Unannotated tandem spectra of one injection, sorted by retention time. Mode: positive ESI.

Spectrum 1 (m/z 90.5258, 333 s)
88.0241 100
90.5285 45

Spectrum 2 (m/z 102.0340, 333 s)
79.0161 49
88.0235 100
91.0247 17
97.0284 57
100.0285 22

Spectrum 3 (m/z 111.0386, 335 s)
78.9158 9
88.0225 100
91.0266 90
96.0131 74
97.0247 77
99.0086 50
100.0339 70
109.0360 71

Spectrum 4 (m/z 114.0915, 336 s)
97.0639 20
97.4128 2
101.5247 24
114.0930 100

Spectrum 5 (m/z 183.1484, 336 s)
80.9491 69
108.8970 39
141.9545 43
156.1367 100
159.9638 26
166.1422 5
170.0287 13
177.9791 50

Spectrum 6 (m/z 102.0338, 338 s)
79.0154 68
88.0233 100
97.0308 70
97.0464 11
100.0321 30

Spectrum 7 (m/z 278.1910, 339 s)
105.0299 26
106.0736 33
176.9729 23
178.0748 21
179.0870 16
191.0937 34
205.1125 34
216.8580 21
218.1075 30
224.0390 32
228.9155 18
233.1284 26
243.0501 16
253.8854 14
278.1896 100

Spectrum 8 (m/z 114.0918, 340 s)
82.5376 35
89.9865 25
97.0641 19
101.6391 7
114.0931 100

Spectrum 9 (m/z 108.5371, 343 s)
87.0028 52
89.5079 44
95.4858 47
97.5168 46
98.5128 100
99.9523 10
100.3363 15
105.0134 36

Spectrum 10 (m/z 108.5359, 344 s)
76.9973 33
89.9485 42
96.0076 100

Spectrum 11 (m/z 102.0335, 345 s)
79.0187 33
85.0564 16
88.0226 100
92.8698 23
97.0297 48
100.0299 14

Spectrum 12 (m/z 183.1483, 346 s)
84.9575 53
113.9624 23
125.0293 15
125.9848 37
143.9952 100
151.9676 46
152.8757 12
156.1401 40
159.9692 65
161.9663 45
180.0136 55
183.1478 46

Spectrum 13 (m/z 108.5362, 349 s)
77.9985 100
87.0067 32
97.0287 41
99.1096 14

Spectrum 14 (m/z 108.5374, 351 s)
87.0055 27
93.5340 32
95.0106 25
96.0131 32
97.5130 18
97.5817 18
98.5123 100
99.5296 23
99.6248 9
100.3444 5
101.2045 19

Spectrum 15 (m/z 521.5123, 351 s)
140.0720 45
256.8970 28
324.8542 36
326.9393 35
335.2225 27
380.2448 29
381.2145 41
404.8827 23
413.2659 21
419.0041 39
421.1105 31
431.8253 50
435.2484 22
453.9507 27
470.1325 34
482.0258 31
498.4887 45
499.1624 48
507.4988 100
508.0176 41
510.0000 22
519.0287 58

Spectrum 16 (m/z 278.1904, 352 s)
80.9455 27
83.0209 35
119.0802 38
153.0873 32
167.0762 32
174.9870 46
176.9754 28
191.0853 13
194.9830 27
209.0687 33
212.9991 34
237.8649 33
245.9687 51
251.0770 34
278.1939 100

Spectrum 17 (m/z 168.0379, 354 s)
109.0609 54
131.9308 33
145.0276 58
148.8495 20
150.0257 76
150.9353 54
151.0159 38
168.0344 100

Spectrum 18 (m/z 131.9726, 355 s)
112.0373 23
113.9640 73
114.0983 19
119.9560 59
120.0235 88
131.9753 100

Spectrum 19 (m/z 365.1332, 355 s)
151.0696 36
173.0907 32
200.1684 28
223.2063 42
234.9030 49
262.0619 14
294.0065 34
297.1748 21
304.9529 32
337.9721 24
349.1773 24
363.1707 25
365.1349 100

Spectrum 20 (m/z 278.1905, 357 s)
90.9773 35
117.0722 66
149.0266 38
150.9743 41
212.9642 32
235.1653 27
243.0436 38
261.0557 64
278.1896 100

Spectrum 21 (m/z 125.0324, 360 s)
101.0345 18
125.0316 100

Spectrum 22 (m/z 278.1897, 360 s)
80.9491 34
83.0245 32
90.9772 29
99.0422 42
117.0679 34
178.0798 34
192.0895 27
194.9073 38
205.0979 30
207.0584 38
218.9558 36
233.1376 38
236.0714 33
250.9445 30
278.1892 100

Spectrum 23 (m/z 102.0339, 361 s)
79.0157 59
88.0227 100
97.0286 10

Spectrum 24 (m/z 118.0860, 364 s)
112.0478 21
118.0854 100

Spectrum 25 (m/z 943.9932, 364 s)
175.0342 34
194.1005 23
256.9667 33
282.2539 21
356.8340 16
436.8087 18
500.8287 17
501.7055 19
562.6844 20
563.8261 19
636.8400 18
642.7029 17
667.0085 24
667.5990 20
701.0297 19
725.7774 19
757.1667 22
823.8492 20
830.6935 16
840.8198 16
848.6198 17
943.9896 100

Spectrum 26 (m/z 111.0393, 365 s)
77.9967 37
79.0165 43
87.0047 100
88.0198 51
92.9408 24
97.0091 46
99.0130 39
99.0561 7
100.0280 45

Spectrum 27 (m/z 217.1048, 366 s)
136.9602 28
147.9897 57
156.9360 57
159.0449 63
169.9873 47
183.0995 41
198.8992 46
204.1141 66
217.1059 100

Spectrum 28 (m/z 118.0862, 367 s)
82.7060 12
103.9386 18
118.0864 100

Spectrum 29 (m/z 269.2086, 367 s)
82.0295 28
152.1198 28
164.1139 12
169.0710 23
169.9873 10
170.9555 20
193.2044 15
196.0749 21
232.2388 15
252.1965 16
252.9105 26
269.2102 100

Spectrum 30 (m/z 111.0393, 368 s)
88.0209 87
96.0072 56
100.0339 87
111.0380 100

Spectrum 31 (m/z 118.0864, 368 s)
92.6402 11
97.5385 6
102.2531 4
107.5185 16
109.7867 19
118.0871 100

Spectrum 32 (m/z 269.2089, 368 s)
80.9509 42
82.9457 46
139.0785 31
190.1356 33
211.0278 30
224.7684 5
225.0009 5
252.2848 34
269.2101 100

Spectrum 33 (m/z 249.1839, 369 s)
124.0754 24
193.1226 41
220.0221 44
235.1592 39
249.1833 100

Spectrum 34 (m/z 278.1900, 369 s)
153.0896 36
155.0835 28
218.9588 35
220.0367 23
221.0789 33
232.9784 28
261.0459 23
261.2162 33
268.2023 36
278.1862 100

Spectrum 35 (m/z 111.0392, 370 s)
79.0218 46
88.0239 94
90.9450 40
91.0607 20
96.0091 100
97.0306 50
99.0106 42
106.0406 47
107.0226 54

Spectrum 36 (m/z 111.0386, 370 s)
79.0182 78
87.0036 79
88.0246 80
96.0071 26
97.0261 70
99.0145 100

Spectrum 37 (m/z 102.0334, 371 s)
79.0162 49
88.0240 100
97.0314 74

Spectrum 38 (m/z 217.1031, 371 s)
115.9403 29
150.9889 36
151.9749 29
160.9886 24
178.0188 40
217.1032 100

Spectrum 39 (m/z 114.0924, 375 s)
114.0899 100

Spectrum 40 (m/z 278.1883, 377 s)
80.9472 39
117.0690 43
159.0071 34
177.0308 34
178.0771 35
178.1275 47
187.0614 42
191.0851 50
203.0842 25
207.1470 24
218.0448 50
221.7681 15
224.8218 39
231.1159 41
274.8123 47
278.1906 100

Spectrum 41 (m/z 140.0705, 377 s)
82.0263 58
102.9699 48
120.9792 36
140.0677 100

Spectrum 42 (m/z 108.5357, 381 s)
89.5081 54
90.9451 42
97.5110 12
98.5108 100
100.0300 46
100.1951 30

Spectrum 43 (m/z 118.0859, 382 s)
88.9015 24
98.9532 15
100.0279 17
102.0622 9
118.0858 100

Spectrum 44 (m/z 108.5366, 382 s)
87.0028 83
97.9354 80
100.0140 100
107.0215 87

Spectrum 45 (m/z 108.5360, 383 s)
96.0130 86
97.0286 100
98.8801 24
104.0338 35

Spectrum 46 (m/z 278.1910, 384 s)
116.0046 42
130.0718 51
168.0308 28
179.0814 38
191.0907 25
195.1350 36
203.0844 31
205.0979 9
212.9932 44
221.1026 41
235.1713 47
239.8865 4
261.0749 31
261.1841 21
278.1874 100

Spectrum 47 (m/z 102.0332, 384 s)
79.0186 85
85.0419 100
88.0228 76
90.0204 95
97.0284 90

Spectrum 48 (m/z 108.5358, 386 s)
87.0055 39
96.0052 36
98.5135 100
105.2254 32
105.2703 27

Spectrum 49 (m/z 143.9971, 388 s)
84.9621 39
88.9521 47
104.0419 40
121.9663 100
140.1519 5
142.0315 66

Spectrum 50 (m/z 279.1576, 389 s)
91.0530 13
121.9278 13
149.0223 100
150.0264 17
150.1034 16
165.9063 8
186.0024 9
204.0883 13
205.0768 16
205.0853 10
205.0925 12
220.2135 11
220.9575 7
224.0980 8
233.1421 17
235.1528 7
248.8765 13
261.0554 10
279.1534 8

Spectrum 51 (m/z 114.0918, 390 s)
113.1129 42
114.0918 100
114.2702 26

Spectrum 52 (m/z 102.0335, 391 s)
79.0194 69
88.0229 100
92.0974 24
97.0011 56
97.0255 48
98.0254 51
98.0593 22

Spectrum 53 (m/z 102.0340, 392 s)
75.0095 41
79.0175 100
79.9274 21
88.0222 96
92.0670 29

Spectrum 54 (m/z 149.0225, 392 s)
121.0310 25
149.0227 100

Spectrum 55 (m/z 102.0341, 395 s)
88.0227 75
90.5265 100

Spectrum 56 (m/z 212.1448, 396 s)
107.0873 20
153.0749 25
153.1340 29
169.0864 15
170.0079 48
170.0935 26
176.1512 35
212.1415 100

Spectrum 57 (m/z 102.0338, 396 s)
79.0183 71
88.0234 100
88.0787 7
88.1160 12
91.0247 29
97.0267 28

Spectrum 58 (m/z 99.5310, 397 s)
88.0246 43
97.0110 100
97.0285 45

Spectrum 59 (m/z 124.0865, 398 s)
90.0175 19
91.0228 27
96.9288 11
97.0287 36
100.0280 36
107.0585 35
109.0423 36
124.0864 100

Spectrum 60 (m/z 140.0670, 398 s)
117.5449 61
127.6842 43
140.0705 100

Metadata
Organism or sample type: Homo sapiens
Acquired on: maXis
Sample: material: skin swab; extract: ethanol-water (1:1); clinical group: healthy; method: C18 reverse phase, ESI positive, maXis
Data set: Metabolites of psoriasis vs healthy skin Pilot study
MassIVE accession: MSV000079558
